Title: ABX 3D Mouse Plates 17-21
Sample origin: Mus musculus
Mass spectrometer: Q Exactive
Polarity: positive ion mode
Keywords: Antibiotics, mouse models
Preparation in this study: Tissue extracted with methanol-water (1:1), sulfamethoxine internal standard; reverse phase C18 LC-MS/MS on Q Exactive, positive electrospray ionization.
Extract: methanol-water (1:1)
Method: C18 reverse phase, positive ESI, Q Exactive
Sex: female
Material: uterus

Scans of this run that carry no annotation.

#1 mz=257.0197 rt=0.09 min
111.089 100
189.032 35
200.822 7
224.842 7
252.848 7

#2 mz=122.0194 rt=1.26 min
60.987 3
62.930 3
72.938 7
78.997 7
84.960 5
97.008 22
99.003 5
104.009 3
116.966 2
122.019 100

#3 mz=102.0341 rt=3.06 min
56.965 37
60.958 21
60.987 14
71.952 14
74.060 4
78.997 23
79.018 16
84.960 62
88.023 4
97.008 100

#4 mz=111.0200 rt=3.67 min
55.055 11
69.934 28
70.942 38
70.958 50
87.004 45
88.004 100
88.952 11
88.968 22
89.002 19
97.010 44

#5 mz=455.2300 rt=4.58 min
96.018 43
97.026 26
113.020 9
156.040 10
169.047 35
188.029 23
269.136 100
335.153 7
337.162 7
409.257 12

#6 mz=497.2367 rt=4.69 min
74.949 5
279.120 87
307.114 29
337.126 100
338.131 11
342.993 6
351.143 9
351.407 7

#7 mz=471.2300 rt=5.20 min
158.159 7
229.075 20
255.089 9
269.106 66
285.101 11
287.115 8
333.173 49
351.184 100
369.195 54
471.237 25

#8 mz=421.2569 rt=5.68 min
119.842 6
259.064 8
347.130 100
348.135 27
421.263 75

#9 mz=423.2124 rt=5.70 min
60.976 27
136.101 33
153.020 28
189.005 28
272.163 27
281.135 100
307.158 30
337.162 45
348.135 32

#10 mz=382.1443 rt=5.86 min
55.935 92
72.937 50
90.948 80
128.964 25
209.115 89
245.048 52
293.136 100
294.139 23
364.135 53
382.147 22

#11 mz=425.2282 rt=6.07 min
131.000 51
157.016 51
169.047 71
174.990 48
189.006 100
199.027 47
269.106 58
337.140 63
337.164 68
351.148 68

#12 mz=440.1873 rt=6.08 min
55.935 8
72.937 10
245.047 100
259.062 16
267.069 16
271.064 13
285.078 29
301.073 15
349.146 33
367.154 15

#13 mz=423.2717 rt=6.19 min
72.937 3
90.948 3
259.064 3
269.136 6
348.140 6
349.146 58
350.151 10
367.156 34
368.161 13
423.273 100

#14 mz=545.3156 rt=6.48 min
213.080 6
251.095 17
269.106 85
287.116 17
333.174 89
334.177 7
351.185 100
352.188 8
369.196 14
545.316 17

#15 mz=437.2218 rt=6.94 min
317.179 100
318.183 10
335.189 20
391.215 7

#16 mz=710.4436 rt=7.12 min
55.935 16
72.938 16
306.127 17
307.134 15
308.143 100
309.150 47
311.258 49
326.154 18
327.162 34
382.179 33

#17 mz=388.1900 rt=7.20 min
132.996 39
159.012 42
168.981 39
191.001 30
206.997 37
233.011 62
247.027 100
261.043 93
275.059 35
388.188 72

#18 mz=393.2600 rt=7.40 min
56.965 3
84.960 4
263.161 4
319.195 100
320.197 6
320.807 3
337.205 79
338.211 6
365.199 4
393.263 29

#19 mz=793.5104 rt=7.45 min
82.021 4
295.153 14
319.194 100
320.199 9
337.164 12
337.205 83
393.230 44
435.467 4
624.230 5
633.191 5

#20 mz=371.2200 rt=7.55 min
62.982 9
77.969 33
78.977 5
176.986 3
177.003 4
178.983 6
307.140 6
324.154 4
325.151 10
331.224 100

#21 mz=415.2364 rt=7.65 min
295.194 25
313.205 100
314.209 3
331.215 37
369.233 5
415.236 5

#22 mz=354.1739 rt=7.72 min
132.996 21
172.991 20
176.986 42
187.006 48
191.001 100
201.022 32
205.017 50
215.038 20
311.130 21
313.147 53

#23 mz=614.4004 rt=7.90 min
55.935 25
71.930 6
72.938 8
90.948 8
275.073 6
277.089 8
278.096 14
332.144 14
334.159 100
335.164 13

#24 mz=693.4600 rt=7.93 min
170.995 5
174.991 15
185.012 12
189.006 40
199.027 5
203.021 19
225.042 17
239.058 13
335.151 6
337.167 100

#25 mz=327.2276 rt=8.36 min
109.101 6
235.897 13
263.891 35
327.227 100

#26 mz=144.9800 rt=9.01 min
62.930 19
103.956 12
120.965 4
121.966 100
144.982 3

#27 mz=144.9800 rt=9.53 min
62.930 20
103.956 10
121.966 100
144.982 3

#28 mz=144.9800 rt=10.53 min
62.930 18
103.956 12
121.966 100
144.982 3

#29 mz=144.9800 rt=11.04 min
62.930 16
103.956 10
121.966 100
144.983 3

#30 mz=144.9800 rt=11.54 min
62.930 18
103.956 12
121.966 100
144.982 4
